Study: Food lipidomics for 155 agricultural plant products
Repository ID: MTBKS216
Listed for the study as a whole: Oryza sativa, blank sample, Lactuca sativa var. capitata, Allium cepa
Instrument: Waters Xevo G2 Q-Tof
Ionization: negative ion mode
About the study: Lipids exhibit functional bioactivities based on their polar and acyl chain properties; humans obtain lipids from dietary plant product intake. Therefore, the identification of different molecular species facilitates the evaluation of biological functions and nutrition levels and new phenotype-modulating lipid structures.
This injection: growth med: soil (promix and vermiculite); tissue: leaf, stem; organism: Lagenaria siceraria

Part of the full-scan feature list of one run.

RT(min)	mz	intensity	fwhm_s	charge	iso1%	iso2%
0.50	162.835	2.4e2	1	-	-	-
0.51	144.925	2.2e2	2	-	-	-
0.52	339.911	2.5e2	2	-	-	-
0.53	467.953	5.6e2	3	-	-	-
0.53	206.975	2.4e2	3	-	-	-
0.53	100.934	5.7e2	6	-	-	-
0.53	255.824	4.2e2	3	-	-	-
0.54	199.807	3.0e2	2	-	-	-
0.54	447.132	2.3e2	2	-	-	-
0.54	601.297	2.1e2	3	-	-	-
0.55	463.099	2.7e2	2	-	-	-
0.55	342.090	6.0e2	4	-	-	-
0.55	261.894	2.1e2	2	-	-	-
0.55	116.929	2.0e2	2	-	-	-
0.56	142.883	2.8e2	3	-	-	-
0.56	503.932	2.4e2	2	-	-	-
0.56	263.897	2.0e2	1	-	-	-
0.56	299.866	1.9e2	3	-	-	-
0.57	206.970	4.0e2	2	-	-	-
0.57	210.948	3.2e2	2	-	-	-
0.57	303.938	2.5e2	4	-	-	-
0.57	134.031	3.5e2	2	-	-	-
0.57	137.006	2.6e2	5	-	-	-
0.58	195.810	4.7e2	6	-	-	-
0.58	121.038	2.2e2	5	-	-	-
0.58	144.883	2.2e2	4	-	-	-
0.58	320.713	2.9e2	3	-	-	-
0.58	447.093	2.3e2	3	-	-	-
0.58	158.973	2.1e2	5	-	-	-
0.58	297.868	2.0e2	2	-	-	-
0.59	160.841	3.2e2	1	-	-	-
0.59	256.959	2.8e2	3	-	-	-
0.59	342.097	6.4e2	2	1	27	-
0.59	132.869	2.8e2	1	-	-	-
0.61	255.823	5.8e2	3	-	-	-
0.61	195.814	5.6e2	2	-	-	-
0.61	125.874	5.3e2	1	-	-	-
0.61	257.820	5.0e2	4	-	-	-
0.61	121.039	3.8e2	1	-	-	-
0.61	503.120	3.5e2	3	-	-	-
0.62	501.934	2.4e2	2	-	-	-
0.62	223.837	2.2e2	2	-	-	-
0.62	179.038	2.4e2	2	-	-	-
0.63	158.978	2.8e2	2	-	-	-
0.63	318.721	2.0e2	1	-	-	-
0.63	195.811	6.8e2	4	-	-	-
0.63	178.978	3.0e2	4	-	-	-
0.64	299.865	2.0e2	1	-	-	-
0.65	168.887	2.6e2	2	-	-	-
0.65	199.806	4.3e2	2	-	-	-
0.65	158.974	3.1e2	1	-	-	-
0.65	320.718	3.4e2	3	-	-	-
0.66	210.952	3.5e2	4	-	-	-
0.66	322.711	2.7e2	2	-	-	-
0.66	297.871	2.1e2	2	-	-	-
0.66	144.881	3.0e2	1	-	-	-
0.66	263.893	2.9e2	3	-	-	-
0.67	261.895	3.2e2	6	-	-	-
0.68	134.035	2.6e2	2	-	-	-
0.68	255.824	6.5e2	3	-	-	-
0.68	189.858	1.9e2	3	-	-	-
0.69	109.041	6.3e2	7	-	-	-
0.69	187.859	2.4e2	2	-	-	-
0.69	144.920	3.5e2	2	-	-	-
0.70	123.057	3.3e2	2	-	-	-
0.70	158.978	2.7e2	2	-	-	-
0.71	299.869	3.2e2	3	-	-	-
0.71	179.841	2.3e2	2	-	-	-
0.71	467.950	3.3e2	2	-	-	-
0.71	136.054	2.5e2	3	-	-	-
0.72	158.973	4.1e2	2	-	-	-
0.72	257.820	7.5e2	1	-	-	-
0.72	180.841	6.6e2	14	-	-	-
0.73	297.869	4.4e2	2	-	-	-
0.73	293.168	3.0e2	2	-	-	-
0.73	503.114	2.6e2	2	-	-	-
0.73	206.980	3.0e2	4	-	-	-
0.73	137.011	2.7e2	2	-	-	-
0.74	259.811	2.2e2	3	-	-	-
0.74	669.456	2.0e2	3	-	-	-
0.75	197.812	5.0e2	2	-	-	-
0.75	162.842	3.0e2	3	-	-	-
0.75	305.935	2.0e2	2	-	-	-
0.75	106.043	1.9e2	3	-	-	-
0.76	160.842	3.5e2	7	-	-	-
0.76	227.869	2.8e2	3	-	-	-
0.76	320.718	3.4e2	5	-	-	-
0.76	144.924	3.3e2	1	-	-	-
0.76	153.864	1.9e2	3	-	-	-
0.77	299.871	2.0e2	4	-	-	-
0.77	253.003	2.0e2	2	-	-	-
0.77	322.723	3.8e2	3	-	-	-
0.77	342.090	4.3e2	3	-	-	-
0.78	178.979	2.2e2	3	-	-	-
0.78	123.051	2.0e2	2	-	-	-
0.78	259.818	2.0e2	2	-	-	-
0.78	293.176	2.9e2	1	-	-	-
0.78	116.025	2.4e2	2	-	-	-
0.79	134.864	2.2e2	3	-	-	-
0.79	318.716	2.2e2	2	-	-	-
